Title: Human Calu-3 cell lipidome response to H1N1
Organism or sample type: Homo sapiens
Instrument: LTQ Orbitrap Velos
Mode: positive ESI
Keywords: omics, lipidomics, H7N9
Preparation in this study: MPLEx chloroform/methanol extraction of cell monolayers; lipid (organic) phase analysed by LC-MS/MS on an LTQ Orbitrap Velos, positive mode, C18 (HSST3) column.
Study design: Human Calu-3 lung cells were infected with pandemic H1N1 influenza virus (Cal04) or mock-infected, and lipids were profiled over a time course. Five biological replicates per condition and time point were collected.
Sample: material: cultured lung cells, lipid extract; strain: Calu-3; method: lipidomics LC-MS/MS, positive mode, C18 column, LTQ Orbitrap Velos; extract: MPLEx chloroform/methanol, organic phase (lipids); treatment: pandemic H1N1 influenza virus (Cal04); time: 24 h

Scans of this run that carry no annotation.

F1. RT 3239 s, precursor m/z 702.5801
mz,intensity
184.071,82
256.261,8
266.281,11
284.291,27
302.302,10
504.508,5
522.518,100
540.527,3

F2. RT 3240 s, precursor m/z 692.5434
mz,intensity
184.127,100
254.166,27
256.157,11
323.247,15
351.307,24
352.190,23
371.128,14
425.236,43
440.036,64
495.177,11
569.654,24
648.724,31

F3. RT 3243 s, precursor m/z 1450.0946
mz,intensity
690.603,75
691.574,78
692.683,13
704.677,8
705.606,10
758.586,85
759.596,100
760.590,18
772.609,11
773.628,14
873.710,5
874.729,4
941.758,9
942.687,8
1390.066,10
1391.077,4

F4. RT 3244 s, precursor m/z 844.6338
mz,intensity
184.064,100
185.130,21
186.030,11
264.184,10
425.041,7
504.908,10
520.714,10
558.297,11
564.387,15
637.577,14
659.777,15
733.307,7
757.548,8
784.558,20
785.560,10
826.794,26
830.139,12
836.117,15

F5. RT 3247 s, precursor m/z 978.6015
mz,intensity
205.938,25
372.244,24
590.162,38
599.533,40
642.359,50
692.553,44
718.743,62
729.584,31
732.987,32
784.637,100
803.722,27
890.783,42
896.652,52
918.783,56
942.888,78
943.533,28
959.565,30
960.614,92

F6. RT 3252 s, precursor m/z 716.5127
mz,intensity
184.062,100
184.847,7
208.106,3
378.288,5
495.976,6
575.595,15
657.063,12

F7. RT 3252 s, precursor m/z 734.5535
mz,intensity
184.020,100
185.209,3
429.364,20
472.292,4
495.562,4
609.475,10
716.496,5

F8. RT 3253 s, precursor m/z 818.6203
mz,intensity
184.103,100
313.765,10
361.380,9
373.269,26
462.023,8
487.511,6
512.400,15
538.361,24
550.452,9
672.609,38
712.215,4
718.653,21
720.623,8
732.770,7
759.634,16
818.613,19

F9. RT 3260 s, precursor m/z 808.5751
mz,intensity
184.012,100
526.199,4
623.602,3
625.595,16
628.757,5
666.785,4
748.723,10
749.613,57

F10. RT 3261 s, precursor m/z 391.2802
mz,intensity
98.870,4
292.325,17
293.351,100

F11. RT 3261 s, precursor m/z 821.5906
mz,intensity
184.071,100
185.075,19
186.076,7
638.418,4
765.374,9

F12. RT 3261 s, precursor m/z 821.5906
mz,intensity
184.055,20
185.105,15
186.117,3
223.976,3
248.008,5
492.514,6
521.212,8
623.521,4
631.478,3
638.307,2
639.648,8
663.294,4
709.572,6
723.795,10
765.465,43
766.307,3
803.693,5
821.594,100

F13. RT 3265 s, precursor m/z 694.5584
mz,intensity
184.071,100
185.075,26
186.075,11

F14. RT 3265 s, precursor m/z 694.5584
mz,intensity
184.060,100
184.975,11
186.067,4
253.246,5
273.116,3
299.318,3
350.285,3
547.382,4
550.612,6
650.762,3

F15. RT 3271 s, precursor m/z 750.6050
mz,intensity
184.071,100
185.075,33
186.075,30
187.079,8

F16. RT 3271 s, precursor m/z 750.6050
mz,intensity
184.072,100
185.111,48
186.065,40
187.189,15
390.402,11
419.456,13
457.864,5
479.277,6
484.360,16
507.445,7
524.399,4
566.867,5
616.993,19
626.590,9
648.553,11
688.013,6
720.662,6
733.310,17

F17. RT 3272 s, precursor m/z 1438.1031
mz,intensity
690.656,7
691.774,10
692.627,100
706.651,10
746.619,78
747.643,12
760.633,14
875.742,3
929.660,12
1379.225,5

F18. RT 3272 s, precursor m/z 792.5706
mz,intensity
183.972,100
184.980,13
185.993,4
551.350,4
552.453,5
606.685,3
607.558,16
651.544,41

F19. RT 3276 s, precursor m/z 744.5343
mz,intensity
183.994,25
184.957,4
601.514,9
602.542,19
603.546,100

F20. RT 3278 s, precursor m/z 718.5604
mz,intensity
184.060,100
185.145,16
186.227,5
250.149,4
476.283,3
477.285,11
658.605,11
699.727,5

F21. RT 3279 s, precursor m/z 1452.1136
mz,intensity
692.630,100
693.646,97
694.615,20
706.659,12
707.646,11
746.595,3
758.656,64
759.640,83
760.616,23
772.638,15
773.651,16
774.626,4
875.737,3
876.806,3
941.642,8
942.705,13
1392.101,10
1393.105,3

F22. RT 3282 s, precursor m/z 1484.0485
mz,intensity
601.552,100
692.597,14
693.652,9
742.534,77
790.697,7
791.657,10
792.626,9

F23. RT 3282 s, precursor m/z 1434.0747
mz,intensity
692.649,74
693.700,5
706.642,13
716.537,45
717.553,63
718.560,29
730.705,9
731.698,8
741.967,7
742.639,100
743.529,6
756.717,13
875.536,7
899.583,7
900.833,5
925.750,9
1374.013,6
1375.076,6

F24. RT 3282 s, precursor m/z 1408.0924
mz,intensity
692.596,100
706.638,10
716.603,68
717.617,3
730.613,12
875.645,3
899.635,8
1349.119,4

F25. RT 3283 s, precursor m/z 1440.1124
mz,intensity
692.635,94
693.613,100
694.624,19
706.678,11
707.735,12
746.618,58
747.612,72
748.621,18
760.647,12
761.695,13
876.792,4
929.660,7
930.670,14
931.699,3
1380.055,9

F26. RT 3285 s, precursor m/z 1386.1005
mz,intensity
692.656,83
693.639,100
694.592,27
706.669,12
707.624,15
708.641,5
875.720,6
876.669,9
877.753,3
1326.116,4
1327.142,3

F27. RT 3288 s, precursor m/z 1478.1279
mz,intensity
692.659,100
693.637,100
694.615,18
706.654,11
707.632,14
718.661,4
719.646,4
732.617,4
746.683,5
760.734,4
784.682,67
785.643,88
786.628,18
798.671,15
799.653,19
967.742,7
968.705,15
1418.128,10

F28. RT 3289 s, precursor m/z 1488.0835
mz,intensity
692.687,18
693.660,19
704.710,52
716.713,90
718.751,12
730.632,32
742.589,49
746.759,22
756.582,12
758.657,13
772.645,100
784.646,47
785.737,15
786.697,14
794.723,21
795.675,14
796.723,22
967.792,12

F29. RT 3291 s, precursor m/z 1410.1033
mz,intensity
692.640,100
693.623,73
694.632,13
706.638,10
707.636,8
716.601,40
717.595,52
718.620,44
730.603,8
731.617,11
732.633,7
875.663,5
876.782,4
899.644,4
900.664,9
901.680,5
1350.071,5
1351.099,6

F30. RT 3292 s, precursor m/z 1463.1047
mz,intensity
692.620,100
706.610,12
716.587,28
717.606,37
718.614,32
730.630,5
731.672,7
732.629,5
746.608,52
747.596,39
748.609,9
760.640,8
761.697,5
772.595,81
773.443,5
786.632,12
955.677,11
1405.171,7

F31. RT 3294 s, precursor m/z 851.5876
mz,intensity
239.145,26
410.056,17
417.255,46
490.671,23
567.285,32
595.529,20
710.841,86
753.746,97
755.380,17
764.573,25
765.477,42
773.571,19
786.804,20
791.597,66
792.677,100
833.399,33
834.443,21
845.375,46

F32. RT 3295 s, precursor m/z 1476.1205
mz,intensity
690.600,3
691.578,4
692.590,100
693.532,3
706.597,12
716.567,8
717.585,13
718.674,15
758.605,15
759.654,10
784.578,88
785.709,6
798.667,16
875.652,4
967.677,13
1417.220,7

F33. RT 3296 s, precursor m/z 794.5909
mz,intensity
184.009,72
185.029,15
186.028,6
611.551,20
653.625,11
735.529,100

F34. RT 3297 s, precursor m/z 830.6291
mz,intensity
269.831,4
364.257,11
395.067,15
449.305,27
476.870,10
490.244,7
510.101,5
521.508,9
533.404,25
534.206,21
576.584,17
647.594,17
745.287,13
751.303,6
771.629,100
781.750,6
828.837,20

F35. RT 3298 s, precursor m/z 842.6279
mz,intensity
184.035,100
309.844,8
490.568,31
491.589,14
506.363,12
535.600,15
541.375,15
589.490,13
602.488,13
656.677,31
657.646,78
659.489,9
701.764,8
713.045,15
783.334,28
784.338,36
799.802,11
824.884,31

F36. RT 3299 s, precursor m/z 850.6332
mz,intensity
184.173,14
294.112,8
344.345,15
412.292,10
489.438,16
537.361,11
569.943,8
582.444,9
593.657,18
665.528,14
667.532,79
709.593,19
724.190,11
747.044,11
752.856,18
763.509,26
791.572,100
833.743,14

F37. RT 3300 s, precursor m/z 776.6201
mz,intensity
124.999,6
184.071,100
185.075,22
186.076,18
187.079,4

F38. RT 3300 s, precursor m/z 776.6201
mz,intensity
184.051,100
185.060,63
187.032,8
335.266,11
368.393,23
470.382,10
495.279,36
526.464,11
566.390,6
572.754,11
607.621,11
635.601,21
706.287,8
717.562,31
733.622,36
735.040,25
758.636,25

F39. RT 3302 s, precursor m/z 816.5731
mz,intensity
184.192,100
335.843,5
464.719,20
506.262,4
531.793,4
550.473,38
576.268,8
743.531,5
757.714,45
773.847,13
799.402,5

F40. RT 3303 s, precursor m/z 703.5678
mz,intensity
184.091,54
319.794,13
445.959,22
557.511,10
590.552,35
644.607,31
683.666,16
684.554,39
685.896,100

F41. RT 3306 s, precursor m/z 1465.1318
mz,intensity
692.581,92
693.603,100
694.615,22
707.661,13
718.587,69
719.622,76
720.624,22
733.643,10
746.579,58
747.603,57
748.600,20
761.751,14
772.588,59
773.622,85
774.629,14
787.709,19
956.685,14
1406.101,15

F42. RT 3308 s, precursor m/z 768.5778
mz,intensity
183.958,100
185.066,19
185.968,6
527.386,6
528.389,6
585.578,5
627.668,4
709.576,36

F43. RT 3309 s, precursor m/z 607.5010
mz,intensity
135.138,3
149.049,5
247.237,3
249.228,4
265.263,11
266.271,10
267.325,9
268.258,6
277.243,4
279.270,100
309.299,4
533.744,4
589.550,11

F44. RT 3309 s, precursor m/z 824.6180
mz,intensity
184.045,31
294.187,4
488.328,3
506.370,4
540.769,6
627.548,11
639.585,100
640.546,4
683.839,10
739.444,6
765.529,38
766.597,14
781.611,4
807.305,10

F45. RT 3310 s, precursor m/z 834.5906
mz,intensity
183.981,100
498.387,3
552.427,4
651.681,10
654.877,9
696.214,3
747.623,10
776.247,3
817.055,4

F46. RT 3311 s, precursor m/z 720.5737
mz,intensity
184.017,100
185.012,29
186.032,11

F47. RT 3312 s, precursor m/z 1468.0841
mz,intensity
124.999,5
184.071,100
185.075,12
186.075,6
460.696,3
1269.343,7
1298.040,11

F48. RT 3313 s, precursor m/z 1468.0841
mz,intensity
692.670,30
693.806,47
694.604,72
718.665,55
719.581,95
720.683,100
721.700,46
734.665,17
735.697,17
746.709,20
747.835,68
748.711,48
749.698,53
773.719,38
774.835,38
775.749,26
1108.748,49
1109.639,31

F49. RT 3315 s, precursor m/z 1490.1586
mz,intensity
601.601,4
716.625,7
717.704,9
718.639,100
719.653,4
732.641,13
758.667,5
772.637,76
773.645,10
786.731,12
901.780,3
955.680,10
1431.202,5

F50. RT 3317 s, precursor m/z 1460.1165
mz,intensity
692.582,23
693.635,21
694.612,3
716.690,11
717.669,8
718.634,100
732.676,11
741.662,5
742.630,73
743.620,9
744.608,8
756.667,12
766.636,10
767.601,16
768.638,8
901.751,4
925.700,9
1401.168,7

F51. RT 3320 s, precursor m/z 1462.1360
mz,intensity
716.678,4
717.736,4
718.637,100
719.657,62
720.710,9
732.688,13
733.702,7
742.645,38
743.664,43
744.652,58
745.732,6
756.638,7
757.681,8
758.675,9
925.710,5
926.734,6
1402.133,6
1403.197,5

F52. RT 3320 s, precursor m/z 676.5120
mz,intensity
147.973,9
264.187,9
352.060,10
364.188,53
365.295,100
366.235,97
391.097,20
535.255,27
578.611,49
631.926,14
658.687,64

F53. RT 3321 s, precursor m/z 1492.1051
mz,intensity
718.643,65
719.625,100
720.653,63
721.677,7
732.539,10
733.658,11
734.655,40
735.676,13
758.745,31
759.709,16
772.601,36
773.627,68
774.675,44
775.639,8
787.627,12
788.604,10
957.670,11
1433.149,9

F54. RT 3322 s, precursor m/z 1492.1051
mz,intensity
718.615,85
719.631,100
720.685,19
732.658,12
733.713,13
734.734,16
745.680,5
758.611,15
772.637,66
773.624,78
774.753,18
786.760,12
787.719,14
788.740,5
955.749,6
956.676,9
1432.145,5
1433.179,7

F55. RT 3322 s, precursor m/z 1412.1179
mz,intensity
692.592,67
693.682,74
694.595,18
706.690,14
707.708,15
718.720,100
719.587,93
720.661,18
732.655,13
733.727,17
734.772,4
778.740,6
817.643,4
876.712,13
902.559,22
1352.167,11
1353.182,5

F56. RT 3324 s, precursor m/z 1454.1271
mz,intensity
718.658,87
719.636,100
720.635,30
732.665,11
733.686,15
734.628,52
735.603,67
736.598,18
748.681,12
749.628,13
750.603,4
902.675,4
917.716,7
918.667,10
919.719,3
1394.147,6
1395.212,4

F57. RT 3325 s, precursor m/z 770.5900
mz,intensity
184.022,100
185.009,22
186.005,13
505.373,4
629.583,13
647.598,6
711.713,6
727.508,59

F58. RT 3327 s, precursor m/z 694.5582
mz,intensity
184.071,100
185.075,27
186.075,12

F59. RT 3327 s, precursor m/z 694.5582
mz,intensity
269.197,5
346.391,8
383.348,26
417.429,4
438.220,12
463.073,4
482.081,5
517.754,8
548.712,22
555.566,5
559.961,16
570.640,100
571.462,10

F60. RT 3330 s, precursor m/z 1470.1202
mz,intensity
734.677,91
735.637,100
736.620,25
748.669,11
749.670,19
750.772,3
917.699,5
918.660,8
1410.129,4

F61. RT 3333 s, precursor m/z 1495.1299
mz,intensity
734.655,94
735.634,24
748.669,14
749.708,4
760.630,100
761.603,27
774.656,15
775.704,3
917.638,6
943.660,6
1435.149,5
1436.156,3

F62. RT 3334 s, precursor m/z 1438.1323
mz,intensity
704.632,4
718.628,88
719.623,100
720.629,23
732.627,11
733.662,16
734.642,8
901.676,6
902.708,10
1378.253,4

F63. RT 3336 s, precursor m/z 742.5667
mz,intensity
183.996,100
185.072,26
480.478,4
601.649,6
602.861,3
681.661,7
682.541,63
683.434,19

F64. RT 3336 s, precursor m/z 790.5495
mz,intensity
146.980,18
184.071,51
585.518,17
605.543,7
607.498,38
731.489,100
790.560,18

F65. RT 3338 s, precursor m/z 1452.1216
mz,intensity
692.618,8
718.565,100
719.381,5
732.674,10
733.986,3
734.628,61
748.601,12
760.647,5
901.725,3
917.652,11
1393.155,5

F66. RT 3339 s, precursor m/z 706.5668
mz,intensity
183.928,15
266.278,100
420.443,5
491.487,4
499.978,3
501.894,3
561.583,53
582.556,7
583.568,21
650.128,8

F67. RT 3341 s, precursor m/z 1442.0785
mz,intensity
106.895,5
184.071,100
185.075,13
229.112,5
295.722,6
334.288,4
663.640,5
875.852,5
911.657,5
957.964,5
963.975,5
965.181,6
992.848,5
1200.217,5
1230.694,5
1269.502,16
1298.208,20
1336.470,6

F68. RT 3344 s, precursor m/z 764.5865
mz,intensity
184.071,100
185.075,41
186.075,44
187.079,10

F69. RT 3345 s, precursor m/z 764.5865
mz,intensity
184.013,100
184.998,39
186.008,54
187.070,16
581.560,3
667.686,4
705.514,65
721.569,12

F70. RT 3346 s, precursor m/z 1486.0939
mz,intensity
692.614,7
718.621,93
732.811,20
742.700,74
743.997,22
744.710,58
755.989,6
758.793,11
760.671,49
761.732,83
762.696,34
768.678,100
782.576,11
795.805,11
925.262,7
927.844,14
951.722,20
1427.368,16

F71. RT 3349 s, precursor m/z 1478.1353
mz,intensity
718.575,100
732.640,9
734.576,17
744.601,28
748.674,4
760.593,66
774.684,11
901.594,3
943.673,7
1419.123,9

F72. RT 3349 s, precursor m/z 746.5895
mz,intensity
184.002,100
185.021,21
186.038,5
605.522,3
703.531,17

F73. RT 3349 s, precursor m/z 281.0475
mz,intensity
248.985,1
265.017,34
266.996,10
281.048,100

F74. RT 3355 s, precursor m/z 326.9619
mz,intensity
98.983,2
266.988,1
296.911,1
311.938,1
326.962,100
